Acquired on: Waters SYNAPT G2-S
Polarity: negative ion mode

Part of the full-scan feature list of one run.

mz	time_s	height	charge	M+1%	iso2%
432.225	229	4.5e2	-	-	-
147.045	229	3.6e2	-	-	-
363.168	229	2.9e2	-	-	-
337.153	229	2.7e2	-	-	-
636.176	230	4.0e3	-	-	-
241.087	230	3.8e3	1	16	-
873.202	230	3.2e3	1	50	-
242.139	230	3.2e3	1	20	-
517.044	230	1.7e3	-	-	-
355.118	230	1.3e3	-	-	-
399.108	230	1.2e3	-	-	-
121.029	230	9.0e2	-	-	-
135.045	230	8.1e2	-	-	-
307.134	230	6.2e2	-	-	-
191.019	230	6.0e2	-	-	-
270.134	230	5.1e2	-	-	-
447.155	230	5.0e2	-	-	-
417.830	230	4.5e2	-	-	-
418.020	230	4.4e2	-	-	-
119.050	230	4.0e2	-	-	-
157.014	230	3.4e2	-	-	-
439.101	231	4.9e3	1	24	-
851.241	231	4.3e3	1	31	-
485.107	231	3.1e3	1	26	-
243.124	231	2.5e3	-	-	-
549.255	231	2.0e3	-	-	-
501.071	231	1.2e3	1	27	-
865.256	231	1.1e3	-	-	-
375.167	231	7.3e2	-	-	-
455.074	231	6.1e2	1	46	-
450.180	231	3.9e2	-	-	-
189.003	231	3.8e2	-	-	-
321.155	233	4.5e3	1	15	-
447.130	233	4.4e3	1	24	-
801.299	233	4.3e3	1	39	11
245.139	233	2.3e3	-	-	-
218.049	233	1.9e3	-	-	-
455.097	233	1.3e3	-	-	-
823.279	233	1.0e3	-	-	-
211.061	233	5.8e2	-	-	-
817.294	233	5.2e2	-	-	-
432.195	233	2.7e2	-	-	-
187.007	234	4.9e3	-	-	-
193.035	234	3.8e3	-	-	-
401.182	234	3.3e3	1	15	-
186.113	234	2.9e3	-	-	-
694.249	234	2.2e3	-	-	-
268.119	234	2.1e3	-	-	-
387.202	234	1.5e3	-	-	-
287.150	234	1.3e3	-	-	-
187.097	234	1.2e3	-	-	-
379.196	234	1.0e3	-	-	-
602.227	234	9.7e2	-	-	-
359.134	234	5.8e2	-	-	-
346.133	234	5.8e2	-	-	-
170.082	234	2.8e2	-	-	-
285.181	235	3.6e3	-	-	-
531.269	235	3.3e3	-	-	-
322.127	235	2.5e3	-	-	-
495.178	235	1.5e3	-	-	-
336.148	235	1.1e3	-	-	-
241.145	235	5.7e2	-	-	-
451.156	235	5.1e2	-	-	-
197.082	235	4.4e2	-	-	-
338.093	235	4.0e2	-	-	-
252.087	235	3.9e2	-	-	-
375.107	235	3.6e2	-	-	-
368.115	235	3.3e2	-	-	-
309.133	235	3.2e2	-	-	-
329.160	235	2.5e2	-	-	-
447.093	236	5.0e3	1	26	-
191.074	236	1.6e3	-	-	-
469.075	236	8.4e2	-	-	-
625.142	236	5.1e2	1	46	-
282.134	237	3.0e3	-	-	-
251.129	237	2.2e3	1	15	-
387.129	237	2.0e3	1	16	-
347.135	237	1.6e3	-	-	-
199.097	237	1.1e3	-	-	-
418.208	238	4.1e3	-	-	-
591.172	238	3.2e3	1	33	-
411.079	238	1.8e3	-	-	-
349.186	238	1.6e3	-	-	-
547.146	238	1.0e3	-	-	-
247.156	238	7.2e2	-	-	-
491.086	238	4.0e2	-	-	-
505.099	239	2.4e3	1	20	-
446.204	239	1.1e3	-	-	-
347.172	239	1.1e3	-	-	-
270.135	239	9.2e2	-	-	-
315.192	239	7.8e2	-	-	-
174.955	239	6.2e2	-	-	-
272.151	239	6.0e2	-	-	-
173.081	239	4.9e2	-	-	-
431.101	239	4.3e2	-	-	-
130.966	239	3.7e2	-	-	-
256.155	240	4.3e3	-	-	-
342.240	240	1.0e3	-	-	-
285.170	240	1.0e3	-	-	-
215.128	240	9.7e2	-	-	-
593.188	240	9.3e2	-	-	-
269.140	240	5.0e2	-	-	-
465.198	241	3.1e3	-	-	-
361.186	241	2.7e3	-	-	-
276.088	241	1.7e3	-	-	-
287.186	241	1.6e3	-	-	-
240.124	241	6.7e2	-	-	-
266.140	241	6.4e2	-	-	-
255.161	241	5.7e2	-	-	-
299.149	241	5.1e2	-	-	-
286.164	241	4.8e2	-	-	-
267.160	241	2.9e2	-	-	-
160.040	241	2.9e2	-	-	-
677.374	242	2.4e3	2	106	-
475.087	242	1.4e3	-	-	-
461.073	242	1.2e3	-	-	-
526.232	242	6.8e2	-	-	-
441.148	242	6.3e2	-	-	-
306.138	242	5.9e2	-	-	-
162.022	242	2.8e2	-	-	-
269.045	244	3.8e3	1	15	29
413.150	244	3.7e3	1	23	10
321.155	244	2.8e3	-	-	-
225.053	244	2.6e3	-	-	-
123.081	244	2.5e3	1	10	-
435.133	244	2.4e3	1	21	-
143.107	244	2.3e3	-	-	-
380.175	244	2.2e3	1	20	-
419.166	244	2.2e3	1	26	6
218.085	244	1.9e3	-	-	-
397.184	244	1.7e3	-	-	-
319.139	244	1.2e3	-	-	-
461.108	244	1.1e3	-	-	-
271.155	244	1.0e3	-	-	-
577.158	244	8.6e2	-	-	-
501.258	244	7.3e2	-	-	-
432.225	244	6.9e2	-	-	-
429.121	244	6.6e2	-	-	-
234.077	244	4.9e2	-	-	-
536.181	244	4.8e2	1	34	-
457.123	244	4.4e2	-	-	-
305.017	244	3.2e2	-	-	-
332.118	244	2.9e2	-	-	-
323.058	244	2.8e2	-	-	-
322.134	244	2.7e2	-	-	-
428.200	244	2.6e2	-	-	-
242.140	245	4.2e3	-	-	-
447.212	245	1.5e3	-	-	-
428.136	245	1.0e3	-	-	-
123.117	245	9.4e2	-	-	-
463.176	245	8.6e2	-	-	-
403.195	245	7.4e2	-	-	-
425.181	245	6.4e2	-	-	-
259.155	245	6.0e2	-	-	-
287.023	245	4.8e2	-	-	-
141.092	245	4.4e2	-	-	-
346.129	245	4.2e2	-	-	-
412.154	245	3.8e2	-	-	-
165.091	245	3.8e2	-	-	-
285.135	245	2.9e2	-	-	-
271.070	245	2.7e2	-	-	-
185.118	246	2.2e3	1	16	-
507.150	246	1.5e3	-	-	-
417.212	246	1.3e3	-	-	-
415.196	246	8.2e2	-	-	-
274.009	246	4.0e2	-	-	-
463.121	246	3.9e2	-	-	-
132.048	246	2.9e2	-	-	-
277.066	246	2.9e2	-	-	-
311.113	247	1.9e3	-	-	-
347.135	247	1.5e3	-	-	-
399.166	247	1.0e3	-	-	-
403.198	247	5.4e2	-	-	-
441.176	247	3.2e2	-	-	-
184.098	248	2.4e3	1	14	-
418.209	248	1.7e3	1	31	-
477.104	248	1.4e3	1	29	-
411.079	248	8.6e2	-	-	-
193.035	248	7.7e2	-	-	-
228.125	248	7.3e2	-	-	-
193.050	248	6.8e2	-	-	-
313.166	248	2.8e2	-	-	-
274.012	248	2.7e2	-	-	-
196.097	249	1.9e3	1	14	-
383.171	249	1.6e3	-	-	-
375.167	249	1.2e3	1	24	-
172.076	249	6.2e2	-	-	-
281.139	249	5.6e2	-	-	-
437.240	249	4.5e2	-	-	-
266.103	250	2.6e3	-	-	-
270.134	250	1.8e3	-	-	-
305.124	250	1.4e3	-	-	-
297.098	250	1.3e3	-	-	-
373.150	250	1.3e3	-	-	-
345.155	250	7.9e2	-	-	-
307.131	250	6.8e2	-	-	-
331.116	250	6.8e2	-	-	-
277.164	250	3.5e2	-	-	-
350.152	250	3.3e2	-	-	-
517.135	250	3.0e2	-	-	-
263.129	251	3.3e3	-	-	-
219.138	251	1.3e3	-	-	-
215.128	251	1.2e3	-	-	-
139.076	251	1.1e3	-	-	-
475.088	251	1.0e3	-	-	-
199.097	251	9.5e2	-	-	-
519.151	251	7.8e2	-	-	-
405.214	251	5.5e2	-	-	-
299.057	251	5.0e2	-	-	-
201.129	251	4.6e2	-	-	-
174.056	251	4.1e2	-	-	-
290.102	251	4.0e2	-	-	-
335.170	251	3.2e2	-	-	-
268.118	252	1.6e3	-	-	-
201.114	252	9.8e2	-	-	-
252.033	252	8.9e2	-	-	-
289.129	252	7.4e2	-	-	-
130.065	252	5.6e2	-	-	-
325.090	252	4.3e2	-	-	-
253.145	252	3.1e2	-	-	-
173.082	253	2.4e3	-	-	-
377.181	253	1.5e3	-	-	-
282.096	253	1.1e3	-	-	-
129.092	253	9.5e2	-	-	-
511.123	253	6.3e2	-	-	-
236.090	253	4.6e2	-	-	-
297.170	253	3.6e2	-	-	-
313.092	253	3.0e2	-	-	-
265.145	253	2.7e2	-	-	-
371.171	255	1.4e3	-	-	-
251.129	255	1.0e3	-	-	-
429.176	255	4.1e2	-	-	-
428.201	255	3.4e2	-	-	-
194.082	256	4.5e3	1	13	-
411.127	256	3.4e3	1	19	-
213.113	256	1.2e3	-	-	-
278.104	256	1.2e3	-	-	-
243.123	256	1.2e3	-	-	-
169.123	256	5.0e2	-	-	-
381.155	256	3.5e2	-	-	-
257.139	256	3.0e2	-	-	-
359.171	257	4.6e3	1	18	-
347.171	257	3.9e3	1	17	-
269.045	257	2.1e3	-	-	-
184.098	257	1.9e3	-	-	-
268.156	257	1.0e3	-	-	-
301.166	257	6.5e2	-	-	-
271.028	257	4.2e2	-	-	-
315.182	257	3.3e2	-	-	-
388.175	257	2.8e2	-	-	-
404.175	257	2.7e2	-	-	-
361.151	258	4.3e3	-	-	-
153.092	258	4.1e3	1	9	-
127.112	258	1.9e3	-	-	-
239.090	258	1.5e3	-	-	-
515.087	258	9.6e2	1	26	-
301.061	258	8.7e2	-	-	-
604.245	258	7.4e2	-	-	-
365.195	258	7.1e2	-	-	-
626.225	258	6.7e2	-	-	-
605.250	258	5.3e2	-	-	-
491.083	258	4.5e2	-	-	-
240.123	258	3.7e2	-	-	-
295.155	258	3.3e2	-	-	-
339.203	258	3.2e2	-	-	-
453.174	259	3.7e3	1	21	-
793.365	259	2.1e3	-	-	-
215.128	259	2.0e3	-	-	-
259.109	259	6.0e2	-	-	-
515.145	259	5.2e2	-	-	-
322.127	259	4.2e2	-	-	-
230.082	259	4.1e2	-	-	-
485.111	259	3.8e2	-	-	-
275.024	259	2.7e2	-	-	-
219.064	260	1.5e3	-	-	-
443.188	260	1.0e3	-	-	-
273.077	260	1.0e3	-	-	-
345.155	260	1.0e3	-	-	-
753.291	260	5.3e2	-	-	-
242.997	260	4.9e2	-	-	-
243.081	261	1.5e3	-	-	-
169.087	261	1.1e3	-	-	-
443.193	261	9.7e2	1	19	-
433.112	261	6.9e2	-	-	-
433.208	261	6.2e2	-	-	-
201.112	261	6.0e2	-	-	-
175.025	262	2.5e3	-	-	-
113.024	262	2.2e3	-	-	-
277.129	262	2.1e3	-	-	-
292.116	262	1.9e3	-	-	-
284.151	262	1.8e3	-	-	-
413.107	262	1.7e3	-	-	-
199.097	262	1.7e3	1	18	-
522.238	262	1.0e3	-	-	-
407.192	262	8.6e2	-	-	-
193.035	262	8.4e2	-	-	-
299.149	262	6.4e2	-	-	-
405.177	262	6.1e2	-	-	-
431.228	262	5.9e2	-	-	-
157.123	262	4.6e2	-	-	-
280.119	262	4.1e2	-	-	-
257.101	262	4.1e2	-	-	-
221.081	262	3.7e2	-	-	-
139.112	262	3.3e2	-	-	-
429.081	262	3.3e2	-	-	-
199.134	262	3.2e2	-	-	-
195.102	262	2.8e2	-	-	-
323.105	262	2.6e2	-	-	-
385.151	263	1.8e3	-	-	-
244.155	263	1.7e3	-	-	-
485.167	263	1.7e3	1	21	-
137.024	263	1.4e3	1	10	-
269.139	263	1.4e3	-	-	-
271.191	263	1.2e3	-	-	-
223.061	263	6.0e2	-	-	-
475.077	263	5.2e2	-	-	-
507.150	263	4.7e2	-	-	-
401.216	263	3.7e2	-	-	-
280.973	263	3.5e2	-	-	-
289.002	263	3.0e2	-	-	-
321.155	264	3.1e3	1	16	-
245.139	264	1.1e3	-	-	-
489.068	264	9.4e2	-	-	-
395.174	264	9.2e2	-	-	-
186.113	264	8.3e2	-	-	-
277.166	264	5.4e2	-	-	-
579.260	266	1.1e3	-	-	-
306.138	266	8.1e2	-	-	-
409.208	266	5.2e2	-	-	-
265.146	266	5.0e2	-	-	-
223.097	266	4.9e2	-	-	-
325.166	266	4.5e2	-	-	-
263.128	266	2.8e2	-	-	-
323.060	266	2.6e2	-	-	-
435.223	267	2.7e3	-	-	-
373.187	267	2.5e3	1	21	-
254.103	267	2.1e3	-	-	-
256.156	267	1.3e3	-	-	-
449.109	267	1.3e3	1	23	-
529.137	267	9.5e2	-	-	-
174.955	267	8.9e2	-	-	-
261.113	267	8.3e2	-	-	-
271.116	267	5.8e2	-	-	-
461.203	267	3.5e2	-	-	-
656.295	267	3.4e2	1	57	-
225.113	267	3.4e2	-	-	-
633.293	267	2.7e2	-	-	-
203.129	268	4.9e3	-	-	-
230.139	268	2.2e3	-	-	-
285.171	268	2.0e3	-	-	-
185.118	268	1.9e3	-	-	-
283.119	268	1.3e3	-	-	-
387.201	268	1.0e3	-	-	-
180.101	268	3.7e2	-	-	-
418.212	268	3.6e2	-	-	-
194.045	269	1.0e3	-	-	-
241.145	269	8.2e2	-	-	-
150.056	269	6.6e2	-	-	-
598.124	269	3.5e2	-	-	-
106.066	269	3.1e2	-	-	-
637.141	269	3.0e2	-	-	-
411.126	269	2.9e2	-	-	-
269.139	270	2.6e3	1	16	-
273.170	270	2.5e3	-	-	-
522.202	270	1.3e3	1	43	-
389.145	270	1.2e3	-	-	-
237.124	270	1.2e3	-	-	-
164.071	270	9.2e2	-	-	-
425.146	270	6.8e2	-	-	-
301.147	270	5.3e2	-	-	-
299.186	270	5.2e2	-	-	-
381.131	270	4.3e2	-	-	-
243.124	271	3.6e3	1	14	-
373.150	271	1.7e3	1	22	-
155.107	271	1.6e3	-	-	-
427.197	271	6.7e2	-	-	-
403.197	271	6.2e2	-	-	-
201.113	271	5.4e2	-	-	-
265.106	271	5.3e2	-	-	-
405.178	271	5.0e2	-	-	-
302.160	271	4.1e2	-	-	-
349.126	271	2.9e2	-	-	-
366.023	271	2.6e2	-	-	-
349.164	271	2.5e2	-	-	-
575.275	272	2.4e3	-	-	-
844.429	272	1.7e3	-	-	-
387.166	272	1.6e3	1	29	-
716.293	272	1.5e3	-	-	-
850.447	272	1.5e3	-	-	-
368.081	272	1.4e3	-	-	-
378.156	272	1.3e3	-	-	-
398.114	272	1.1e3	-	-	-
621.272	272	1.0e3	-	-	-
738.276	272	9.3e2	-	-	-
388.106	272	8.7e2	-	-	-
206.155	272	7.4e2	-	-	-
361.186	272	6.4e2	-	-	-
349.151	272	5.2e2	-	-	-
506.212	272	4.2e2	-	-	-
298.131	272	3.9e2	-	-	-
